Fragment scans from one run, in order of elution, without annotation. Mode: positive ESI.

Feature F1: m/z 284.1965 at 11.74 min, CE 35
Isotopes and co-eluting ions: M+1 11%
dominant, above 60% of base peak: 70.0658,84.0813,146.0269,165.1386,192.0326,238.0203,239.1387 | major, 25-60%: 63.0737,99.9264,100.0219,110.0717,154.8016,193.1336,255.8700,259.0309

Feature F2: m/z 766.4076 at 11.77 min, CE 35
dominant, above 60% of base peak: 470.1883,561.2871,572.8145 | major, 25-60%: 415.1821,444.2096,456.2441,523.2792,524.2811,622.3434,622.8487,673.3702,689.3818,739.6513,739.7726,739.9006,746.2997,747.9091,748.4026 | minor, 5-25%: 573.3093,652.2579,742.0933

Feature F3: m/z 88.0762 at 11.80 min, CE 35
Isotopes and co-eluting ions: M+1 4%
dominant, above 60% of base peak: 88.0762 | trace, below 5%: 70.0658,71.0919,72.0450,73.9150

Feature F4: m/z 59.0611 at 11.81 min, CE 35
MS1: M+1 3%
dominant, above 60% of base peak: 59.0611 | trace, below 5%: 59.0349

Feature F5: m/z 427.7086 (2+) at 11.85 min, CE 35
dominant, above 60% of base peak: 70.0658,427.7094 | major, 25-60%: 84.0813,129.1024,248.1128,483.1951 | minor, 5-25%: 79.4842,83.4916,86.0607,90.0555,110.0718,127.0866,130.0865,136.0619,147.1129,155.0453,155.0819,175.1192,203.9153,244.1656,294.1206,301.1871,304.8583,304.8764,311.1470,372.2244,386.1776,411.2098,483.1626,484.1989,520.7937,554.2323,560.2094,603.2000,611.2540,662.9395

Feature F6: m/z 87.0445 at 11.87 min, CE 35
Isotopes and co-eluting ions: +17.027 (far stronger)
dominant, above 60% of base peak: 69.0342,70.0658,87.0446 | minor, 5-25%: 57.0605,71.0002

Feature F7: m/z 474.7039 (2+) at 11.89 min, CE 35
dominant, above 60% of base peak: 102.0553,141.0658,159.0764,175.1188,187.0714 | major, 25-60%: 70.0658,74.0606,84.0449,84.0811,127.0866,129.1022,158.0922,212.0946,347.1676,661.2888,762.3356 | minor, 5-25%: 86.0604,101.0712,110.0715,112.0870,113.0712,115.0867,124.0393,130.0499,143.0810,155.0812,169.0608,270.1083,272.1349,288.1176,290.1455,304.8705,458.1992,465.6986,604.2689,662.2914

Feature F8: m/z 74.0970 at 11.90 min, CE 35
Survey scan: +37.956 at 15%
dominant, above 60% of base peak: 74.0971 | minor, 5-25%: 56.0502 | trace, below 5%: 57.9992,58.0165,58.0500,58.9304,60.2333,60.2439,62.5848,62.5886,63.3634,64.9332,65.0483,65.6107,70.4908

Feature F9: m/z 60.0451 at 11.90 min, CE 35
dominant, above 60% of base peak: 59.0611 | minor, 5-25%: 60.0451 | trace, below 5%: 60.0563,60.0581,60.0645,60.0815

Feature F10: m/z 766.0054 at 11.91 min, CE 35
dominant, above 60% of base peak: 470.1880,561.2866,572.8123,748.0981 | major, 25-60%: 415.1835,466.7407,523.2797,573.3147,622.3474,622.8483,673.3702,689.3822,739.6523,739.7723,744.6995,746.1988,748.0011

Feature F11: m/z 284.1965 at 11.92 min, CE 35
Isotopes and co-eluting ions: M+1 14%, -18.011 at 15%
dominant, above 60% of base peak: 146.0270,205.1145,239.1390 | major, 25-60%: 67.9433,67.9463,67.9526,70.0658,73.0291,76.8923,84.0815,94.9621,103.0392,103.9251,104.9927,109.1100,110.0716,117.0000,175.1195,177.1387,205.1238,238.0218,284.1965

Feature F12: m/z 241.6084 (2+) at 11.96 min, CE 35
dominant, above 60% of base peak: 171.1128,225.1597 | major, 25-60%: 84.0449,125.1075,130.0500,192.0325,274.1583,291.1847 | minor, 5-25%: 62.8558,70.0659,72.0815,74.0066,77.1329,84.0814,88.4897,91.3966,102.7610,106.1608,115.7390,117.8981,120.0115,126.0917,131.2526,136.5750,141.1022,151.1229,169.0972,172.0967,183.0764,183.1127,197.1648,203.0844,203.5579,250.3885,272.4523,304.8742

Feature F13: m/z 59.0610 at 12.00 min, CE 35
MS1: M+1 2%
dominant, above 60% of base peak: 59.0611

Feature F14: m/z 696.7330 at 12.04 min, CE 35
dominant, above 60% of base peak: 523.2798,572.8133 | major, 25-60%: 466.7384,517.2242,523.7796,561.2885,573.3151,622.3483,623.3525,672.8696,673.3662,689.3813 | minor, 5-25%: 415.1844,426.1979,484.2398,562.2944,622.8481,666.4744,666.8561,669.3608

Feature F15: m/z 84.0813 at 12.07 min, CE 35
dominant, above 60% of base peak: 84.0813 | minor, 5-25%: 56.0502 | trace, below 5%: 55.0551,67.0549,68.0250

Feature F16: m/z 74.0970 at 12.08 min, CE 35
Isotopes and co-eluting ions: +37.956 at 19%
dominant, above 60% of base peak: 74.0971 | minor, 5-25%: 56.0502 | trace, below 5%: 51.3917,54.2551,54.9191,56.2041,56.2895,57.0342,58.0078,58.1522,58.2421,58.3492,60.6033,60.6081,64.7381,68.4379

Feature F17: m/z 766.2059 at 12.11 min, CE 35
dominant, above 60% of base peak: 470.1864,561.2871,572.8134,747.9990,748.0991 | major, 25-60%: 408.1390,444.2081,466.7377,523.2776,523.7803,573.3141,622.3469,622.8428,672.8716,689.3806,734.2961,746.3975,747.9020,748.1978

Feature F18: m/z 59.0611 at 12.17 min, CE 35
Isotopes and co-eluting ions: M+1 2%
dominant, above 60% of base peak: 59.0611

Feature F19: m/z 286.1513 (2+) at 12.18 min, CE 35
dominant, above 60% of base peak: 286.1509 | major, 25-60%: 70.0658,84.0449,84.0813,129.1023,175.1191,304.8717 | minor, 5-25%: 58.2787,60.5950,62.7541,62.9137,62.9451,63.8708,65.4244,65.4262,68.0711,70.0293,72.5300,97.4667,104.2541,112.0873,116.0706,124.2842,140.0817,181.0973,183.1131,194.2987,202.2029,205.9201,209.0922,227.1021,256.6274,262.7012,268.1404,304.1625,362.6179

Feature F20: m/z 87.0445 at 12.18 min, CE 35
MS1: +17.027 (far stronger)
dominant, above 60% of base peak: 70.0658 | major, 25-60%: 69.0342,87.0445 | minor, 5-25%: 80.0084

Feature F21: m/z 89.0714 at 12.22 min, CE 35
dominant, above 60% of base peak: 61.0114,72.0450 | major, 25-60%: 70.0658 | minor, 5-25%: 72.0814

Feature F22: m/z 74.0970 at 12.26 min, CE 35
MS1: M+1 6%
dominant, above 60% of base peak: 74.0970 | minor, 5-25%: 56.0502 | trace, below 5%: 56.3462,57.0343,60.7139,63.0534,63.3050

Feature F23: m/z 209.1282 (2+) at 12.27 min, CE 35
dominant, above 60% of base peak: 209.1283 | minor, 5-25%: 70.0658,84.0813,125.0711,181.1335,304.8792 | trace, below 5%: 65.4116,65.4546,65.4851,68.0536,68.0792,68.0992,70.9013,73.7874,73.8772,77.0471,80.6979,84.0122,85.2491,96.4181,101.5487,112.0758,114.0623,126.0745,153.0659,154.0736,157.3731,164.0704,177.0379,189.1440,193.3869,206.3800,241.4373,272.1347,303.1217,304.8582

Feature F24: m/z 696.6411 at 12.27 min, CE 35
dominant, above 60% of base peak: 523.2811,572.8151 | major, 25-60%: 426.1981,426.3126,466.7376,470.1875,537.6700,561.2851,572.3025,573.3145,573.8141,600.2451,628.7129,630.1666,672.8660,674.3786,682.0317

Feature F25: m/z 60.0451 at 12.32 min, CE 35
dominant, above 60% of base peak: 59.0611 | minor, 5-25%: 60.0451,60.0563 | trace, below 5%: 60.0581,60.0644,60.0815

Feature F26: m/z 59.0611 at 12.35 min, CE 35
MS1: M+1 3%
dominant, above 60% of base peak: 59.0611

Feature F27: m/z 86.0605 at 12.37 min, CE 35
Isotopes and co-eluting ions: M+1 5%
dominant, above 60% of base peak: 86.0606 | major, 25-60%: 69.0342 | minor, 5-25%: 68.0251 | trace, below 5%: 62.9748,80.8862

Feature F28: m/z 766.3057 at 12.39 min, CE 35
dominant, above 60% of base peak: 523.2793,524.2809,561.2871,572.8141,622.3478,748.1988,748.9044 | major, 25-60%: 447.2484,562.2958,673.3655,761.5590

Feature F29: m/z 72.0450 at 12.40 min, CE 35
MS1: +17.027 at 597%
dominant, above 60% of base peak: 72.0450 | minor, 5-25%: 54.0346,55.0550 | trace, below 5%: 51.4971,56.0501,61.1775,62.6114,65.4898,66.1174,66.1769,66.1799,68.6869,68.8159,70.3042

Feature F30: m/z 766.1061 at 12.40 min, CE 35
dominant, above 60% of base peak: 470.1897,523.2825,561.2870,622.3494,739.9004,760.4077 | major, 25-60%: 422.1137,505.7903,602.2978,625.0892

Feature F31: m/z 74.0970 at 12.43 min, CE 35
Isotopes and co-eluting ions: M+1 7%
dominant, above 60% of base peak: 74.0970 | minor, 5-25%: 56.0502 | trace, below 5%: 50.0414,50.2715,53.4487,53.8751,53.9243,53.9372,60.1863,60.1933,62.5442,67.4612

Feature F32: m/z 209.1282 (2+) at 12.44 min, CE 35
dominant, above 60% of base peak: 209.1282 | minor, 5-25%: 84.0813,125.0710,181.1333 | trace, below 5%: 70.0658,112.0761,153.0656,154.0734

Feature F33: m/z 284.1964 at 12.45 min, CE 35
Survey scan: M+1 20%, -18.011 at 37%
dominant, above 60% of base peak: 239.1388 | major, 25-60%: 61.0371,65.9390,84.0813,100.0217,146.0268,181.8805,193.1334,267.1465,278.1456

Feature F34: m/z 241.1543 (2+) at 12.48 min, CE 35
dominant, above 60% of base peak: 241.1544 | minor, 5-25%: 125.1075,149.0708,151.1229,171.1128,185.0920 | trace, below 5%: 52.4387,54.3281,56.1274,56.2661,57.0706,58.0539,58.1420,58.3683,58.4285,58.4673,60.5930,70.0803,81.2173,84.1271,90.3419,95.0607,96.4604,107.0607,111.8822,123.4508,126.0915,144.3669,144.7204,167.0814,194.1369,222.1321,238.3674,266.2527,401.9088,467.8234

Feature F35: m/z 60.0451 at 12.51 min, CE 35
dominant, above 60% of base peak: 59.0611 | minor, 5-25%: 60.0451,60.0563 | trace, below 5%: 59.0868,60.0581,60.0645,60.0814

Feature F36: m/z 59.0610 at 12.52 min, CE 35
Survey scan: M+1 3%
dominant, above 60% of base peak: 59.0611 | trace, below 5%: 58.0659,59.0352

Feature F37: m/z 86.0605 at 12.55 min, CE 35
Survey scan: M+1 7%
dominant, above 60% of base peak: 86.0605 | major, 25-60%: 69.0341 | minor, 5-25%: 68.0502,71.0736 | trace, below 5%: 60.0077

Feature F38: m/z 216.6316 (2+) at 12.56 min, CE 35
dominant, above 60% of base peak: 84.0813 | major, 25-60%: 304.1617 | minor, 5-25%: 60.9906,63.3288,63.4198,65.8159,65.9666,68.4836,70.0657,71.3958,84.0449,85.0847,86.0972,102.0555,112.0871,116.0707,126.5514,129.1023,130.0861,175.1188,199.1060,203.5055,206.2497,206.2623,208.1188,216.6315,272.4467,286.1505,287.1345,303.1304,304.8789,306.9440,314.5209,319.6149,375.3542,375.3836

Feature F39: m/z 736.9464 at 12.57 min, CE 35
dominant, above 60% of base peak: 442.4088,690.8021,734.3846

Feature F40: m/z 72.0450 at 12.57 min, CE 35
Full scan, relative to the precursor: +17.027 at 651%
dominant, above 60% of base peak: 72.0450 | minor, 5-25%: 54.0346,55.0550 | trace, below 5%: 50.4631,50.7428,54.7637,56.2913,57.8211,58.5294,59.6036,60.5043,60.9689,62.8424,62.8836,62.8931,65.3280,65.3420,65.3568,65.4273,68.0190

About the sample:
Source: Bacteroides fragilis
Acquired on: Thermo Q-Exactive HF
Sample: strain: ATCC 25285; material: microbial cells; method: HILIC-HRMS; time: 24 h; treatment: 13C-labelled inulin tracer
Study: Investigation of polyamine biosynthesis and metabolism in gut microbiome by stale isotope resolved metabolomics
